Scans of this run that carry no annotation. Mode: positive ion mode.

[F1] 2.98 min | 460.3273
Peak m/z	89.0634	133.0906	177.1191	229.0813	231.0616	247.0945	249.0724	287.0899	305.1018	306.1061	415.2676	440.1902	442.2053	458.2004
I	237	578	294	222	324	545	725	381	999	162	236	256	156	454

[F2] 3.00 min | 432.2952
Peak m/z	87.0484	89.0635	90.0674	107.0749	133.0909	134.0952	151.0450	177.1189	221.1448	231.0605	239.1590	249.0747	261.1173	415.2684
I	60	999	64	33	953	58	37	245	39	84	30	94	31	108

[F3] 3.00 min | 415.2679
Peak m/z	89.0628	99.0476	102.0950	115.0435	123.1201	133.0907	145.0558	159.0730	202.1147	216.1305	239.1340	241.1171	249.0725	413.2276
I	683	118	92	82	212	442	207	93	821	228	999	128	79	79

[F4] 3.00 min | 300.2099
Peak m/z	81.0741	84.0841	102.0953	115.0438	123.1210	145.0549	159.0709	193.1468	202.1149	203.1176	213.0514	216.1309	231.0626	249.0744
I	202	160	881	141	460	380	167	127	999	121	198	278	524	395

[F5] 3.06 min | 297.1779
Peak m/z	99.0466	102.0949	123.1218	143.1004	145.0543	159.0726	193.1392	202.1148	211.1492	215.0415	216.1317	245.1593	295.1642	297.1804
I	216	222	328	337	812	205	312	999	218	229	354	195	282	832

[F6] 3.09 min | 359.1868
Peak m/z	105.0369	106.0409	137.0645	151.0806	161.0679	163.0816	164.0862	189.0985	199.0700	215.0681	217.0811	233.0763	235.0926	253.1004
I	781	59	117	55	94	999	111	62	130	99	310	287	380	56

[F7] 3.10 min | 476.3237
Peak m/z	87.0476	89.0637	90.0673	107.0733	133.0912	134.0942	177.1190	178.1214	216.1309	221.1482	267.1667	415.2711	459.2951	460.3000
I	52	823	45	31	999	71	353	34	44	43	39	41	138	29

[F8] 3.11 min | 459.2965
Peak m/z	87.0464	89.0636	90.0666	105.0375	107.0762	131.0733	133.0911	134.0954	177.1202	178.1214	233.0883	249.1207	457.2641	459.2958
I	73	999	60	36	44	22	537	46	187	39	41	49	29	27

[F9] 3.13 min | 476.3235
Peak m/z	87.0476	89.0637	90.0685	123.1212	133.0914	177.1186	203.0627	233.0866	249.1215	260.1221	261.1259	265.1533	267.1680	459.2988
I	140	863	81	101	999	418	106	166	94	395	129	130	221	175

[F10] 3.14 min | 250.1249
Peak m/z	128.0680	129.0744	131.0914	141.0751	142.0827	144.0638	145.0693	157.0714	159.0861	170.0794	171.0868	187.0832	203.0764	204.0867
I	390	856	335	656	330	376	306	545	999	461	267	443	471	386

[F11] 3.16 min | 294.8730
Peak m/z	81.0736	84.0847	95.0893	99.0482	102.0958	115.0438	123.1214	145.0549	159.0706	193.1464	202.1158	203.1185	216.1321	228.1298
I	280	198	121	245	999	127	549	675	200	112	820	123	332	126

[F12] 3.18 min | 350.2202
Peak m/z	81.0735	84.0854	99.0480	102.0959	115.0437	123.1205	143.0999	145.0559	153.0600	159.0707	202.1149	216.1315	245.1580	324.2295
I	133	120	109	149	154	268	695	442	95	286	999	518	99	88

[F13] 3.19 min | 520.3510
Peak m/z	87.0480	89.0636	131.0754	133.0910	134.0950	175.1040	177.1191	178.1218	221.1474	265.1757	291.1316	459.2982	503.3238	504.3269
I	50	608	32	999	65	45	411	36	78	29	27	27	200	45

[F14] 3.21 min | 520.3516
Peak m/z	87.0476	89.0636	90.0673	131.0748	133.0909	134.0942	175.1041	177.1191	178.1231	221.1471	265.1742	337.1171	503.3254	504.3275
I	54	739	30	34	999	76	39	351	29	58	28	29	163	35

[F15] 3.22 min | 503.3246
Peak m/z	87.0490	89.0636	90.0697	133.0917	134.0950	177.0258	177.1180	181.0578	251.1319	261.1181	265.1154	265.1509	267.1655	293.1475
I	115	748	91	999	60	65	437	52	55	163	72	159	111	67

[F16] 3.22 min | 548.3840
Peak m/z	89.0641	124.0428	133.0915	177.1201	181.0560	233.0879	265.1508	268.0919	291.1297	307.1641	323.1580	337.1171	338.1203	548.3859
I	59	65	159	88	72	113	54	101	61	76	97	999	188	92

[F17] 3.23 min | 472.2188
Peak m/z	87.0477	158.0907	171.0971	211.1425	233.0873	265.1158	265.1504	390.2428	408.2545	426.2136	454.2079	455.2117	456.2103	472.2189
I	26	50	59	43	48	43	28	49	58	41	463	145	31	999

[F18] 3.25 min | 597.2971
Peak m/z	193.1295	207.1453	211.1413	217.1308	218.1337	235.1416	236.1451	249.1218	253.1544	281.1463	283.1624	289.1770	337.1171	338.1201
I	362	239	424	742	152	795	175	484	805	175	358	215	999	275

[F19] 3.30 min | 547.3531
Peak m/z	87.0476	89.0640	90.0681	133.0916	134.0955	177.1198	181.0603	221.1497	233.0894	249.1209	307.1646	337.1172	338.1232	545.2173
I	38	843	31	999	70	283	39	34	78	51	63	515	100	42

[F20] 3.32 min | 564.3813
Peak m/z	87.0486	89.0639	103.0431	133.0919	177.1189	221.1508	249.1219	267.1674	307.1610	319.1186	321.1440	323.1583	337.1204	547.3529
I	108	704	93	999	312	104	418	407	153	186	157	137	238	208

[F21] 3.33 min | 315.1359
Peak m/z	105.0382	106.0425	149.0661	150.0704	151.0454	211.0841
I	338	21	999	106	20	50

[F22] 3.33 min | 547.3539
Peak m/z	89.0630	133.0917	177.1185	233.0877	249.1214	263.0944	267.1679	301.1079	301.1433	305.1475	307.1646	319.1190	337.1191	338.1232
I	184	247	128	159	184	192	955	292	138	168	458	556	999	163

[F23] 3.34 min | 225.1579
Peak m/z	81.0744	93.0747	95.0893	97.0693	105.0738	107.0896	109.0692	109.1061	119.0916	121.1055	123.0854	133.1065	149.1388	151.1186
I	314	357	466	540	285	368	250	974	282	268	736	490	235	999

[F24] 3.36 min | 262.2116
Peak m/z	95.0897	97.0697	99.0476	105.0379	107.0907	109.1058	119.0911	123.0863	133.1064	135.0856	149.1376	151.1186	191.1493	209.1617
I	169	214	163	224	185	547	161	802	267	160	205	999	195	438

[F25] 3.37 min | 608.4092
Peak m/z	87.0488	89.0640	131.0762	133.0917	134.0950	175.1041	177.1198	221.1475	267.1678	268.1718	365.1520	591.3824	592.3855	608.4104
I	63	618	64	999	79	54	409	92	410	61	55	210	61	77

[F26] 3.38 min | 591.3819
Peak m/z	87.0478	89.0639	90.0664	131.0758	133.0917	134.0957	175.1051	177.1191	178.1232	221.1468	267.1667	275.0967	301.1451	351.1922
I	63	597	32	58	999	56	35	269	32	45	115	46	35	42

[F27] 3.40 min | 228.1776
Peak m/z	71.0531	93.0743	95.0902	97.0692	105.0744	107.0902	109.0698	109.1062	121.1067	123.0861	125.1014	133.1067	149.1387	151.1186
I	202	256	307	419	294	365	265	883	249	693	240	496	231	999

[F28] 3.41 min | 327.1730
Peak m/z	131.0555	133.0717	137.0662	151.0809	163.0815	185.0560	203.0673	205.0836	215.0704	229.0846	247.0958	283.1328	301.1455	325.2151
I	142	168	999	130	313	119	245	114	148	314	399	254	404	523

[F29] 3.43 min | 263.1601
Peak m/z	79.0587	81.0741	83.0896	97.1057	107.0907	123.0859	125.1017	135.0867	151.1187	153.0974	171.1090	189.1205	209.1634	227.1367
I	120	201	385	767	394	134	999	103	92	115	204	336	95	235

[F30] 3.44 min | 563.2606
Peak m/z	227.0688	245.0814	247.1062	261.0532	263.0911	267.1670	285.1436	301.1087	319.1205	320.1240	321.1422	337.1182	365.1543	563.2606
I	49	129	148	41	284	140	52	373	999	150	93	125	37	65

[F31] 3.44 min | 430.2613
Peak m/z	102.0946	115.0449	123.1212	159.0723	167.0787	216.1327	217.1357	227.0676	240.0938	245.0789	263.0910	301.1088	319.1199	430.2605
I	72	128	189	302	136	999	102	116	101	173	245	88	256	73

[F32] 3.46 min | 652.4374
Peak m/z	87.0484	89.0639	131.0764	133.0920	134.0948	177.1199	178.1242	221.1483	307.1635	337.1185	338.1230	635.4117	636.4136	652.4375
I	54	559	51	955	73	436	51	95	60	999	207	210	51	115

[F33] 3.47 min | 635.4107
Peak m/z	89.0640	133.0919	177.1206	291.1331	293.1502	307.1627	319.1679	321.1424	323.1598	337.1199	338.1232	351.1930	353.2077	365.1514
I	554	999	342	243	90	244	111	324	320	307	90	340	201	188

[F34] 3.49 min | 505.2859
Peak m/z	109.1057	119.0902	133.1071	135.1227	136.1270	137.1028	151.1547	175.1557	193.1669	194.1708	211.1786	212.1827	265.1509	267.1665
I	358	113	116	614	74	122	104	375	765	99	999	158	115	104

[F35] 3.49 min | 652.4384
Peak m/z	89.0641	133.0916	177.1196	307.1639	337.1187	337.1712	338.1215	339.1240	351.1926
I	44	102	40	69	999	22	200	30	22

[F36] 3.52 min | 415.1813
Peak m/z	171.0398	173.0668	189.0517	205.0938	209.0568	227.0681	228.0731	245.0800	246.0836	263.0909	264.0937	281.1028	415.1814
I	23	31	51	28	56	284	29	879	105	999	94	66	76

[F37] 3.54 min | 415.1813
Peak m/z	189.0513	209.0576	227.0694	228.0707	245.0798	246.0836	247.0838	263.0916	264.0955	265.0926	281.1028	415.1829
I	45	65	291	24	820	82	22	999	98	23	67	67

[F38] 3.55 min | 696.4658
Peak m/z	89.0641	133.0921	134.0941	177.1190	221.1494	341.1442	351.1924	395.2207	415.1783	509.2267	511.2440	512.2354	679.4406	696.4608
I	610	999	102	394	101	104	130	131	108	158	427	100	201	143

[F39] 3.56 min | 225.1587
Peak m/z	98.9806	99.0492	105.0738	107.0911	119.0918	121.0716	123.0857	135.0863	137.1024	149.1034	150.1099	189.1354	207.1476	208.1517
I	125	215	119	118	120	156	264	132	93	360	204	99	999	100

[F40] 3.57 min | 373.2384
Peak m/z	95.0904	109.1065	119.0901	123.0871	123.1232	133.1065	135.1232	137.1022	149.0670	151.1187	151.1548	175.1564	193.1671	211.1788
I	149	785	195	106	117	223	999	249	149	117	251	409	713	533

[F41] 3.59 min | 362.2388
Peak m/z	73.0324	80.0590	87.0496	89.0640	102.0727	105.0383	107.0539	124.0875	125.1030	133.0925	154.1287	163.0826	164.0875	177.1201
I	240	127	77	547	191	753	276	195	79	436	75	999	110	107

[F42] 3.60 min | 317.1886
Peak m/z	105.0388	105.0745	107.0543	108.0575	121.0706	133.0708	134.0737	145.0710	147.0875	149.0665	150.0696	159.0883	161.1031	187.1199
I	179	22	999	65	29	252	27	67	116	468	47	21	39	83

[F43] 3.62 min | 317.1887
Peak m/z	105.0388	105.0744	106.0417	107.0540	108.0577	121.0705	133.0711	145.0706	147.0871	149.0665	150.0705	159.0877	161.1041	187.1198
I	426	28	45	979	62	30	225	57	108	999	108	23	39	53

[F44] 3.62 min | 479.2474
Peak m/z	107.0544	108.0567	133.0710	134.0735	145.0699	147.0875	149.0659	157.0701	161.1038	173.0672	187.1203	188.1230	267.1677	281.1665
I	999	84	316	41	46	140	62	34	95	56	216	54	38	159

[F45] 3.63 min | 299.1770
Peak m/z	107.0544	111.0852	125.0652	133.0721	135.0848	163.1214	191.1147	207.1472	209.1262	211.0854	231.1008	237.1028	249.1579	297.1778
I	999	89	171	155	88	85	128	115	304	136	106	93	96	120

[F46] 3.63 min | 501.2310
Peak m/z	117.0977	151.0436	163.0832	181.0578	209.1639	257.0977	261.1233	265.1542	268.1069	283.1598	291.1342	499.2382	499.2822	501.2307
I	56	72	62	90	84	54	137	52	60	106	137	53	97	999

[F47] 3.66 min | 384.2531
Peak m/z	72.0846	73.0326	80.0590	89.0641	102.0699	133.0924	156.1457	165.0979	177.1217	178.1274	183.1572	184.1624	205.1404	382.2474
I	220	238	157	693	129	299	755	127	115	168	999	185	893	107

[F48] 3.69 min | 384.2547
Peak m/z	105.0388	137.0690	149.0672	167.0783	179.0087	185.0912	197.0221	215.0336	267.0664	281.1351	282.0966	285.0777	371.0984	382.2136
I	932	144	655	136	237	128	410	547	377	117	999	914	152	118

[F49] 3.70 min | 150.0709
Peak m/z	77.0434	95.0544	96.0577	105.0404	106.0443
I	223	300	20	999	73

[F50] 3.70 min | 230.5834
Peak m/z	77.0434	95.0545	105.0394	106.0427	149.0675	150.0713	160.9995	163.0357	179.0113	181.0484	197.0228	198.0267	215.0336	216.0374
I	67	94	999	105	580	90	92	39	235	27	423	38	634	56

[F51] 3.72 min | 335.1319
Peak m/z	105.0393	145.0252	149.0676	160.9995	163.0365	179.0108	181.0479	197.0222	207.0647	215.0337	225.0758	230.0819	267.0677	285.0789
I	892	87	213	84	213	215	162	396	139	639	97	999	345	529

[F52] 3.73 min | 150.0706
Peak m/z	77.0432	95.0541	96.0575	105.0404	106.0438
I	236	314	26	999	76

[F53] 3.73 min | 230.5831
Peak m/z	77.0433	95.0539	105.0394	106.0428	149.0673	150.0707	160.9994	163.0364	179.0106	181.0478	197.0220	198.0249	215.0334	216.0367
I	75	123	999	96	515	67	114	50	260	42	460	40	748	65

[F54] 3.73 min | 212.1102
Peak m/z	77.0433	95.0543	105.0392	106.0426	149.0672	150.0709
I	67	101	999	92	482	57

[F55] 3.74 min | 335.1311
Peak m/z	105.0390	106.0423	149.0673	150.0714	163.0358	179.0111	181.0475	197.0221	207.0643	215.0332	225.0760	230.0818	267.0660	285.0782
I	999	99	342	121	199	214	156	413	154	667	106	786	357	570

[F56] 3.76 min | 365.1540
Peak m/z	105.0384	107.0550	107.0914	135.0886	145.1093	149.0668	179.0096	215.0321	247.0986	267.0686	285.0805	349.2150	363.1939	365.1564
I	318	151	150	148	158	212	155	289	169	186	243	941	222	999

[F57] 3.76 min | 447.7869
Peak m/z	89.0649	102.0740	133.0925	144.0847	149.0682	177.1222	218.1073	233.0889	234.0937	235.0977	240.1215	251.0919	277.1099	425.2434
I	582	173	999	163	127	444	146	673	471	322	157	179	229	218

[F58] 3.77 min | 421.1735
Peak m/z	105.0389	149.0670	150.0702	211.0755	211.1065	215.0312	229.0864	230.0883	233.0887	247.0970	248.1002	285.0772	419.2762	421.1752
I	232	999	96	88	131	90	330	48	64	898	81	59	49	176

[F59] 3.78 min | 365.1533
Peak m/z	105.0397	107.0898	123.0853	149.0666	215.0322	223.1416	231.1169	247.1026	251.1384	285.0791	349.2156	350.2176	363.1955	365.1570
I	329	175	191	237	346	178	162	184	270	403	999	208	581	905

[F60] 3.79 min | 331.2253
Peak m/z	105.0390	149.0674	150.0703	215.0349	301.1095	329.2109	331.2245
I	289	999	93	34	32	38	534

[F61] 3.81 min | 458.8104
Peak m/z	73.0327	80.0586	89.0645	102.0723	124.0879	133.0921	177.1208	233.0898	247.0998	249.1597	251.1733	301.1094	302.1170	317.0830
I	123	119	984	310	277	999	437	580	112	98	703	194	115	119

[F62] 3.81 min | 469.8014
Peak m/z	89.0648	133.0929	144.0840	166.0991	177.1214	218.1084	221.1483	233.0886	261.1218	262.1379	277.1083	447.2580	467.2837	468.2886
I	842	999	273	165	508	200	191	199	542	183	180	168	661	181

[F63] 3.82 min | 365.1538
Peak m/z	105.0369	105.0773	123.0878	167.0772	215.0335	233.1292	251.1369	285.0777	291.1728	293.1507	309.1837	349.2168	363.1946	365.1562
I	128	93	106	96	190	160	999	110	166	187	109	433	180	543

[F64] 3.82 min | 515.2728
Peak m/z	107.0908	127.0449	133.1078	137.1015	149.1375	181.0584	191.1508	209.1662	233.0886	303.1342	305.1506	306.1526	307.1674	307.2024
I	104	71	297	217	97	68	394	76	213	158	999	166	122	157

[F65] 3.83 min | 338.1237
Peak m/z	105.0397	109.0699	137.0663	137.1034	149.0662	179.0115	197.0229	215.0331	221.0898	285.0809	321.2314	335.2007	336.2014	338.1264
I	341	290	226	226	274	253	408	999	439	324	291	221	471	386

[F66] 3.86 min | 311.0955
Peak m/z	92.0543	108.0498	127.0562	141.0600	154.0686	155.0762	156.0190	156.0845	157.0872	173.0666	218.0333	230.0903	245.1150	311.0954
I	219	379	40	38	110	82	398	999	64	78	72	47	116	169

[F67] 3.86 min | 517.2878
Peak m/z	103.0444	109.1064	119.0908	127.0459	133.1078	135.1233	137.1027	145.0572	151.1557	175.1569	193.1679	194.1702	211.1796	305.1501
I	130	479	155	282	190	856	220	163	229	523	999	128	833	221

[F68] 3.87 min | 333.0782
Peak m/z	105.0391	106.0420	149.0671	150.0708	179.0110	181.0584	197.0197	215.0329	331.2234	333.0775
I	276	26	999	104	22	40	38	58	21	26

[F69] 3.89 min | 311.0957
Peak m/z	92.0544	108.0499	110.0654	141.0607	149.0677	154.0685	155.0764	156.0191	156.0846	157.0870	173.0669	218.0344	245.1156	311.0961
I	234	402	43	47	43	110	89	386	999	72	80	68	106	149

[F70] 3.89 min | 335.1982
Peak m/z	105.0386	106.0438	111.0493	149.0676	150.0707	151.0765	179.0105	181.0577	197.0207	215.0339	267.0636	285.0786	333.1819	335.1995
I	142	38	26	349	265	28	52	98	87	187	44	89	53	999

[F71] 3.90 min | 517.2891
Peak m/z	89.0651	109.1063	127.0466	133.0945	135.1230	137.1026	144.0842	175.1574	177.1215	193.1687	211.1796	277.1172	305.1517	514.3055
I	561	443	332	682	999	551	574	703	462	986	812	360	870	344

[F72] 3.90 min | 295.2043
Peak m/z	95.0920	99.0490	105.0405	109.0702	119.0908	123.0871	125.0650	133.1075	147.1235	149.1420	161.0003	179.0112	197.0233	215.0339
I	96	107	95	108	167	151	101	125	111	105	203	335	604	999

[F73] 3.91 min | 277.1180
Peak m/z	95.0912	98.9801	105.0386	105.0771	109.1068	116.9926	119.0908	123.0862	171.0407	175.0405	177.0190	215.0325	217.0471	277.1192
I	51	158	68	68	85	54	53	156	53	57	80	59	64	999

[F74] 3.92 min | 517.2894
Peak m/z	103.0442	109.1069	119.0925	127.0457	133.1060	135.1232	137.1023	145.0571	151.1557	175.1572	193.1688	194.1719	211.1797	212.1837
I	101	433	125	277	128	646	190	123	169	390	718	121	999	122

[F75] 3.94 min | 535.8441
Peak m/z	80.0599	89.0648	133.0936	144.0846	155.1080	166.0982	177.1201	221.1508	251.0920	323.1699	337.1179	347.1854	533.3182	534.3238
I	84	646	999	240	79	189	510	127	83	84	95	169	342	115

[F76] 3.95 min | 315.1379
Peak m/z	105.0392	106.0423	107.0548	133.0708	149.0674	150.0711
I	362	23	108	35	999	82

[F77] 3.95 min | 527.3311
Peak m/z	89.0645	102.0734	105.0379	124.0858	133.0930	155.1087	166.0989	177.1216	181.0574	211.1401	305.1505	337.1221	525.2897	525.3291
I	741	185	205	179	999	144	133	484	207	112	151	124	137	133

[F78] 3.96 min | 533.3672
Peak m/z	87.0503	89.0647	133.0925	144.0856	177.1193	233.0908	277.1116	295.1645	305.1496	309.1787	321.1844	323.1928	325.1458	347.1836
I	326	999	877	341	665	476	292	216	886	272	388	194	228	395

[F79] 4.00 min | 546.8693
Peak m/z	89.0645	133.0928	177.1208	233.0907	234.0933	335.2015	337.1220	338.1257	339.1310
I	31	62	37	163	20	33	999	184	30

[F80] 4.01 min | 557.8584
Peak m/z	89.0651	102.0733	124.0879	133.0923	144.0844	155.1113	177.1222	181.0599	233.0916	259.0761	259.0978	277.1081	349.1818	555.2142
I	853	246	230	999	213	142	526	152	139	185	186	319	193	150

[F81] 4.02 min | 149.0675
Peak m/z	77.0429	95.0541	105.0403	106.0436	149.0659
I	215	302	999	80	141

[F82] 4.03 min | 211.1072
Peak m/z	77.0438	95.0547	105.0393	106.0426	149.0675	150.0719
I	65	107	999	88	490	39

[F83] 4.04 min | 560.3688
Peak m/z	80.0587	89.0655	102.0737	124.0875	133.0936	149.0682	177.1177	233.0911	249.1575	337.1212	338.1263	347.2006	349.2123	351.1992
I	86	199	158	96	267	110	107	140	349	999	135	86	95	120

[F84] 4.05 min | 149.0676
Peak m/z	77.0431	95.0544	105.0409	106.0425	149.0671
I	217	264	999	56	139

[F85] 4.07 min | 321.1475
Peak m/z	99.0868	105.0388	111.0869	123.0497	125.1014	131.0935	145.1081	151.1300	177.0979	189.1238	215.0352	305.1876	319.1675	321.1469
I	92	96	62	134	59	66	69	63	74	65	127	63	89	999

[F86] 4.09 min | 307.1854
Peak m/z	105.0400	105.0767	107.0552	121.0713	123.0860	131.0558	133.0703	133.1088	135.0877	145.1078	147.0875	147.1248	159.0879	173.1056
I	99	99	512	98	111	999	240	169	140	105	251	130	215	223

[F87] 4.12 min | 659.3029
Peak m/z	89.0641	107.0543	133.0938	181.0596	182.0612	199.0719	211.1435	325.1088	337.1222	343.1235	349.1791	349.2184	351.2323	656.3805
I	33	91	55	999	109	59	63	38	60	113	78	96	45	43

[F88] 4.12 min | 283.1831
Peak m/z	105.0396	107.0553	121.0707	135.0878	149.1044	152.1391	165.1472	197.0232	211.0872	215.0335	235.2322	263.2252	264.2309	281.2384
I	140	461	104	100	109	142	116	259	176	229	167	999	227	662

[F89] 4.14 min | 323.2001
Peak m/z	95.0536	105.0408	107.0549	111.0860	135.0874	145.1111	149.1044	157.1097	215.0338	249.1568	250.1621	283.0966	321.1834	323.2004
I	41	48	56	37	47	46	47	46	63	163	38	40	133	999

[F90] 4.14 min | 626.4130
Peak m/z	89.0652	107.0544	133.0945	149.0688	151.0470	177.1212	181.0602	309.1848	479.0146	540.0391	541.0339	623.0634	623.3842	624.0663
I	77	91	79	51	396	68	52	83	57	61	84	999	47	241

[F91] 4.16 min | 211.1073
Peak m/z	77.0431	91.0595	93.0753	95.0542	105.0395	106.0435	149.0673	150.0714
I	46	27	23	101	999	42	435	35

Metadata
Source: Homo sapiens
Instrument: maXis
Preparation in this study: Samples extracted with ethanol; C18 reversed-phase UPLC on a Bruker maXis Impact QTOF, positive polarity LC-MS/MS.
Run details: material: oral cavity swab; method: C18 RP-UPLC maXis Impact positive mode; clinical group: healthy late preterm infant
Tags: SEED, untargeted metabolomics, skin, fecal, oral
